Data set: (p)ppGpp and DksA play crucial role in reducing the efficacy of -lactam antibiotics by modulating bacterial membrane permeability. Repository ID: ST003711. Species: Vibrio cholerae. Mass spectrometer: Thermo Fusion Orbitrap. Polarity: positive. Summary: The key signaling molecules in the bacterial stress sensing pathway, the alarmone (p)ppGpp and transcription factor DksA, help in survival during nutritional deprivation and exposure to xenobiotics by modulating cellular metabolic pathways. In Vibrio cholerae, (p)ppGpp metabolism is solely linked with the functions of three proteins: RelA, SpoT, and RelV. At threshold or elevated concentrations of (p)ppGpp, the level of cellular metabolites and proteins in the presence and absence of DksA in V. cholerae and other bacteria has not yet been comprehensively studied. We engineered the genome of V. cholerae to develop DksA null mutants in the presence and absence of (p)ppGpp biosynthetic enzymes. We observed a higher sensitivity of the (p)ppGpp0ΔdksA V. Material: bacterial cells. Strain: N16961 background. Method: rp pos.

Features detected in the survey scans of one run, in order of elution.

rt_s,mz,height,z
256,129.0659,4.8e3,-
258,375.2240,4.1e4,-
258,227.0638,1.4e4,-
258,375.1877,1.3e4,-
258,444.0672,1.3e4,-
258,346.2167,9.9e3,-
258,183.1014,9.6e3,-
258,195.1380,7.5e3,-
258,164.9797,7.3e3,-
258,478.1467,6.5e3,-
258,152.0165,6.0e3,-
258,211.1329,5.8e3,-
260,395.6770,4.2e4,-
260,208.1332,1.6e4,-
260,223.2057,1.5e4,-
260,173.1173,1.3e4,-
260,418.2298,1.2e4,-
260,351.0413,6.8e3,-
261,609.6575,5.0e4,2
261,357.2497,1.7e4,-
261,620.6483,1.7e4,-
261,141.0910,1.6e4,-
261,638.6344,1.4e4,-
261,635.1244,1.4e4,-
261,192.1383,8.7e3,-
261,81.0530,4.7e3,-
263,138.0550,2.6e4,-
263,531.2591,2.2e4,-
263,405.1981,2.0e4,-
265,329.1820,2.1e4,-
265,205.1224,5.8e3,-
267,127.0503,4.5e4,-
267,215.1390,3.1e4,-
267,494.1441,1.7e4,-
268,374.6303,5.0e4,-
268,148.9758,3.7e4,-
268,131.9614,6.8e3,-
268,256.1601,5.0e3,-
270,348.1766,2.9e4,-
270,212.0530,2.4e4,-
270,244.1655,2.2e4,-
270,100.0758,2.1e4,-
270,245.0996,1.7e4,-
270,586.1886,1.2e4,-
270,468.1019,7.0e3,-
272,103.0543,4.3e4,-
272,276.1554,3.4e4,-
272,149.0598,3.3e4,-
272,190.0710,8.7e3,-
272,376.1716,7.2e3,-
272,150.0059,5.7e3,-
274,403.2301,2.4e4,-
274,446.2246,2.3e4,-
274,762.2689,2.3e4,-
274,359.2291,1.5e4,-
274,768.1226,1.4e4,-
274,389.2396,1.2e4,-
274,389.2033,1.0e4,-
275,395.6770,4.1e4,-
275,286.1762,1.6e4,-
275,386.1308,1.2e4,-
275,419.2140,9.8e3,-
275,128.1071,5.8e3,-
277,302.1715,2.3e4,-
277,304.1504,1.7e4,-
277,81.0530,6.3e3,-
277,116.0166,5.5e3,-
279,298.0820,1.2e4,-
279,385.2559,1.1e4,-
279,361.2083,1.0e4,-
279,197.1157,4.3e3,-
281,290.1711,4.1e4,-
281,148.9758,3.7e4,-
281,347.1926,3.1e4,-
281,345.2133,2.4e4,-
281,173.0288,7.9e3,-
281,277.2487,5.2e3,-
281,173.1537,4.5e3,-
283,417.2345,5.1e4,-
283,243.1829,4.9e4,-
283,181.9872,2.3e4,-
283,317.1821,2.1e4,-
283,280.9937,7.9e3,-
283,265.2526,7.2e3,-
283,433.2294,7.1e3,-
283,158.0812,5.9e3,-
283,218.2196,5.7e3,-
283,103.9782,5.4e3,-
284,464.1432,1.2e4,-
284,183.1014,9.8e3,-
284,227.9384,7.1e3,-
284,136.1050,5.1e3,-
284,203.1067,4.5e3,-
286,246.1449,4.5e4,-
286,390.1872,1.1e4,-
286,357.2134,7.6e3,-
286,146.9740,5.5e3,-
288,115.0391,2.9e4,-
288,316.1868,2.6e4,-
288,504.2666,2.6e4,-
